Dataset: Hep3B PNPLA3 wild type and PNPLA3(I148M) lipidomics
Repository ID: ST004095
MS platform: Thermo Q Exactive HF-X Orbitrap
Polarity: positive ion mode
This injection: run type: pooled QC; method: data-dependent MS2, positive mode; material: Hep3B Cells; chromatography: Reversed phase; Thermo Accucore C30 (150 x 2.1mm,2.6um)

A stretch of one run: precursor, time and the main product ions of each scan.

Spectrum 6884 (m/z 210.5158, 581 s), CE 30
(87.044, 621), (90.898, 411), (106.887, 440), (149.060, 999), (185.811, 419)

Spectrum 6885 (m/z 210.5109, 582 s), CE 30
(87.044, 588), (107.070, 567), (149.060, 999), (156.947, 546), (192.138, 610)

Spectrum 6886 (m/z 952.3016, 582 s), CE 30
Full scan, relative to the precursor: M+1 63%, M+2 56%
(67.943, 184), (299.290, 191), (302.775, 341), (302.797, 999), (350.797, 204), (360.038, 193), (402.955, 230), (687.520, 246), (703.649, 199), (708.310, 213), (714.695, 219), (788.102, 241)

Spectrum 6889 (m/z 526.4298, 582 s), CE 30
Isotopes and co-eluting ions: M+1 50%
(89.060, 956), (118.925, 251), (133.086, 999), (261.243, 274), (302.781, 599), (302.801, 570)

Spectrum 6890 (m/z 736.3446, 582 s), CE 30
(59.887, 273), (79.087, 290), (134.140, 337), (183.046, 273), (184.073, 597), (206.902, 309), (238.083, 297), (281.191, 334), (302.783, 999), (302.804, 530), (310.932, 277), (473.244, 321), (533.411, 313), (553.982, 318), (648.229, 342), (653.214, 353), (702.255, 510)

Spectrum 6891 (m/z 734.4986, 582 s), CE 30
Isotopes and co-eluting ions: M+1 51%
(61.011, 135), (178.951, 136), (184.073, 999), (185.076, 223), (238.813, 128), (297.139, 149), (302.788, 422), (469.780, 137), (549.486, 157), (664.760, 168)

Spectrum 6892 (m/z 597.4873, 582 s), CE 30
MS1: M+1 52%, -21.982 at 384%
(67.055, 755), (69.070, 655), (81.070, 809), (83.086, 795), (91.055, 456), (93.070, 612), (95.086, 999), (97.102, 624), (99.017, 365), (121.101, 844), (123.118, 358), (124.841, 376), (133.100, 392), (135.117, 616), (146.126, 443), (302.787, 881), (302.808, 494), (311.258, 708), (330.231, 342), (363.796, 467), (373.018, 410), (432.678, 384)

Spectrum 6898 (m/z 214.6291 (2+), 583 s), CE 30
(50.999, 687), (54.373, 705), (58.833, 651), (59.786, 657), (66.313, 726), (73.731, 669), (77.071, 676), (79.548, 676), (82.846, 676), (91.255, 760), (121.084, 615), (134.722, 724), (145.461, 677), (180.574, 934), (182.844, 735), (191.024, 999), (192.388, 734), (220.256, 630), (238.764, 684), (263.135, 620), (266.854, 708), (279.489, 670), (282.885, 679), (302.788, 786), (401.614, 730), (403.551, 809)

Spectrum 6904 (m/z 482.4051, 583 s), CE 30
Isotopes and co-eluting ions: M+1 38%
(89.060, 374), (91.044, 117), (103.074, 112), (133.086, 254), (133.830, 114), (211.045, 116), (211.056, 159), (211.068, 999), (211.082, 185), (232.079, 129), (233.750, 126), (243.794, 118), (293.095, 126), (302.788, 334), (390.037, 126), (409.454, 124), (411.127, 135), (468.776, 111)

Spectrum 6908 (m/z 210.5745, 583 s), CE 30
(61.981, 518), (87.045, 985), (103.061, 461), (126.144, 455), (128.019, 999), (128.931, 450), (149.060, 819), (149.105, 582), (155.927, 600)

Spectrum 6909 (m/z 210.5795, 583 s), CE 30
(59.050, 476), (60.071, 349), (107.070, 717), (111.086, 396), (117.022, 375), (123.080, 414), (128.019, 771), (147.050, 652), (149.060, 999), (200.069, 396)

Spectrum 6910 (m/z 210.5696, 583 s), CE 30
(59.050, 524), (60.938, 483), (61.062, 491), (89.060, 452), (105.034, 731), (107.071, 752), (145.018, 491), (149.059, 999)

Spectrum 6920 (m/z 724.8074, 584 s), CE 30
(60.037, 412), (67.002, 420), (79.021, 438), (96.898, 398), (109.138, 451), (113.967, 579), (158.891, 412), (159.132, 438), (190.062, 402), (203.785, 390), (262.893, 456), (263.149, 423), (269.223, 538), (302.065, 464), (302.781, 980), (302.802, 999), (356.406, 591), (694.278, 526), (712.017, 477)

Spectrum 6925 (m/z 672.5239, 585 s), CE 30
(84.892, 275), (89.060, 951), (133.086, 802), (150.079, 315), (197.881, 307), (281.331, 272), (302.800, 999)

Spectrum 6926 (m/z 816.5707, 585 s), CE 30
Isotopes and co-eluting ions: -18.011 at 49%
(101.901, 280), (160.896, 303), (200.103, 306), (209.118, 281), (241.872, 291), (302.800, 999), (339.289, 529), (363.288, 467), (407.420, 332), (465.172, 343), (701.785, 462)

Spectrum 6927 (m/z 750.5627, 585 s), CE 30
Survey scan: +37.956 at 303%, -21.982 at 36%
(75.057, 66), (184.073, 999), (184.835, 73), (207.870, 72), (300.338, 76), (302.788, 326), (376.698, 87), (701.607, 115)

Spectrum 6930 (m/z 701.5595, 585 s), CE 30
(86.097, 27), (105.070, 40), (117.070, 25), (131.085, 51), (145.101, 27), (184.073, 999), (226.126, 24), (302.789, 33), (355.299, 119), (367.298, 46), (384.325, 785), (384.353, 29), (401.352, 135)

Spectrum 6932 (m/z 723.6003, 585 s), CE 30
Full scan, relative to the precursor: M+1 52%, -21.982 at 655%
(62.081, 107), (91.122, 85), (100.943, 80), (210.778, 999), (238.938, 83), (265.929, 96), (302.784, 171), (302.801, 115), (723.600, 743)

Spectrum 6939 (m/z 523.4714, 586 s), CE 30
(57.070, 441), (71.086, 524), (73.998, 362), (85.102, 484), (110.122, 386), (160.018, 381), (196.063, 372), (288.245, 357), (302.783, 999), (302.804, 747), (304.351, 387), (382.786, 370), (417.039, 389), (493.020, 379)

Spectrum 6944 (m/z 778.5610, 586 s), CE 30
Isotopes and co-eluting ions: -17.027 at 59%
(90.928, 83), (91.001, 85), (163.858, 69), (169.963, 88), (184.073, 999), (227.948, 62), (249.103, 81), (302.796, 283), (325.272, 162), (327.213, 81), (339.288, 160), (370.804, 73), (681.723, 78), (688.079, 74), (701.833, 96), (710.469, 69)

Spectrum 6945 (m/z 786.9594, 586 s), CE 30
(76.925, 318), (162.207, 319), (302.783, 999), (302.803, 505), (322.115, 353), (438.163, 356), (532.447, 386), (644.839, 408), (701.790, 467), (703.904, 354)

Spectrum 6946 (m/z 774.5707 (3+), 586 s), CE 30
(159.614, 87), (175.483, 71), (184.073, 999), (198.031, 68), (243.752, 81), (280.310, 82), (296.523, 84), (302.775, 150), (302.795, 288), (352.195, 88), (354.480, 70), (356.048, 78), (384.325, 266), (401.352, 171), (631.234, 98), (665.595, 161), (732.779, 95), (1254.286, 86), (1944.966, 90)

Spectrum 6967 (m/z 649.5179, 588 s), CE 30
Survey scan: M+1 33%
(67.055, 843), (69.070, 469), (79.055, 325), (81.070, 451), (83.086, 691), (91.054, 515), (93.070, 794), (95.086, 782), (103.954, 285), (109.101, 371), (113.994, 274), (117.070, 351), (119.086, 507), (131.085, 408), (132.828, 271), (135.116, 344), (145.101, 415), (302.797, 999), (307.211, 280), (314.876, 275), (358.244, 296), (374.686, 271), (399.776, 308), (439.149, 289), (586.289, 285), (622.746, 296)

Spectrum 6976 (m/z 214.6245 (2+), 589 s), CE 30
(54.168, 790), (54.648, 838), (67.316, 993), (71.435, 828), (72.201, 834), (74.313, 787), (83.467, 816), (96.900, 816), (103.337, 818), (112.852, 932), (188.038, 999), (194.623, 939), (361.521, 817)

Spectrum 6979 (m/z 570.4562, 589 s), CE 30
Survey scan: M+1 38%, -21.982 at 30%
(61.983, 240), (68.988, 189), (85.114, 214), (89.060, 999), (133.086, 892), (177.838, 221), (204.935, 193), (215.002, 803)

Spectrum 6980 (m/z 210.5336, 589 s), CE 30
(62.084, 462), (128.019, 631), (149.060, 999), (183.043, 400), (194.836, 381), (202.109, 301)

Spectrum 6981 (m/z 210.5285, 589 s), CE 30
(59.050, 629), (64.084, 524), (77.036, 484), (84.907, 509), (107.070, 893), (125.983, 553), (128.019, 671), (149.060, 999), (151.075, 612), (163.972, 530)

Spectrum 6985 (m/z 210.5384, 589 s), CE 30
(70.881, 447), (82.983, 391), (87.044, 541), (104.852, 389), (107.071, 500), (110.863, 390), (128.019, 999), (149.060, 600), (170.806, 403), (177.904, 389), (208.990, 423)

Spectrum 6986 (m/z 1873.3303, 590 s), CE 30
(179.429, 93), (181.891, 98), (210.745, 999), (210.757, 228), (210.765, 212), (281.989, 101), (283.932, 103), (302.790, 316), (329.104, 120), (369.209, 105), (538.252, 97), (574.083, 104), (574.417, 113), (1402.855, 114), (1551.577, 120), (1723.885, 113), (1782.974, 120)

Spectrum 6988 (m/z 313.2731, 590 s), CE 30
(57.920, 284), (75.046, 298), (131.984, 350), (142.159, 572), (172.170, 999), (282.822, 308), (302.787, 480), (313.274, 594)

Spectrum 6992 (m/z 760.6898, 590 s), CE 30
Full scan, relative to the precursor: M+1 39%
(62.004, 430), (89.060, 417), (121.997, 349), (164.008, 543), (168.189, 336), (213.184, 332), (217.196, 329), (302.796, 332), (339.809, 318), (384.326, 999), (401.353, 382), (502.010, 358), (619.469, 525), (690.515, 361)

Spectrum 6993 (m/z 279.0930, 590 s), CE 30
(114.141, 57), (191.852, 67), (201.776, 54), (219.056, 98), (279.093, 999)

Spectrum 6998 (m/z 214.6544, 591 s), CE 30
(59.070, 709), (60.064, 683), (89.965, 736), (95.887, 729), (191.024, 999)

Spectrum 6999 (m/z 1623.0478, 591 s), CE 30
(114.240, 199), (136.906, 184), (188.556, 195), (195.678, 203), (250.525, 232), (266.088, 207), (277.138, 208), (302.792, 999), (311.257, 461), (405.870, 250), (453.630, 213), (507.037, 217), (597.487, 364), (702.068, 281), (878.845, 235), (929.137, 211), (1317.610, 226)

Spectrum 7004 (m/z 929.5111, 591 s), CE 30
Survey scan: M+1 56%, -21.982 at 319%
(75.081, 59), (76.077, 58), (164.080, 59), (211.102, 65), (258.740, 76), (284.896, 55), (286.990, 999), (302.784, 128), (331.136, 58), (551.552, 61)

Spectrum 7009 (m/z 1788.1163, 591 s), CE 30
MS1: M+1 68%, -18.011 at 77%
(154.101, 225), (207.679, 227), (253.083, 245), (279.058, 253), (302.791, 999), (339.289, 439), (381.381, 259), (625.516, 499), (626.523, 291), (701.631, 404), (993.439, 326), (1356.479, 303)

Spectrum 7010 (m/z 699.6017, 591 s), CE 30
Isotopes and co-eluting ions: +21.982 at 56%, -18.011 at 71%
(71.434, 213), (72.714, 174), (94.679, 158), (94.775, 172), (99.290, 160), (107.244, 143), (126.756, 151), (139.204, 148), (212.077, 314), (212.089, 999), (384.325, 319)

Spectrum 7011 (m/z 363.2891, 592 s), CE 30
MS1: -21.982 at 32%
(62.037, 297), (66.000, 183), (67.055, 229), (68.087, 200), (95.086, 397), (115.867, 178), (132.843, 201), (174.159, 171), (211.781, 999), (211.793, 452), (239.793, 196), (302.792, 555), (305.051, 183), (340.986, 174)

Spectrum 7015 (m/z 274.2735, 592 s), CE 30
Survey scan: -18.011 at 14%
(70.956, 23), (106.086, 26), (137.977, 26), (153.814, 25), (163.818, 27), (251.177, 24), (274.274, 999)

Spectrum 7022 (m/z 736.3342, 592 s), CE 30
(79.019, 248), (149.081, 237), (184.073, 562), (248.959, 233), (302.797, 999), (453.992, 282), (487.713, 289), (508.780, 306), (551.493, 466), (654.111, 302), (703.106, 453)
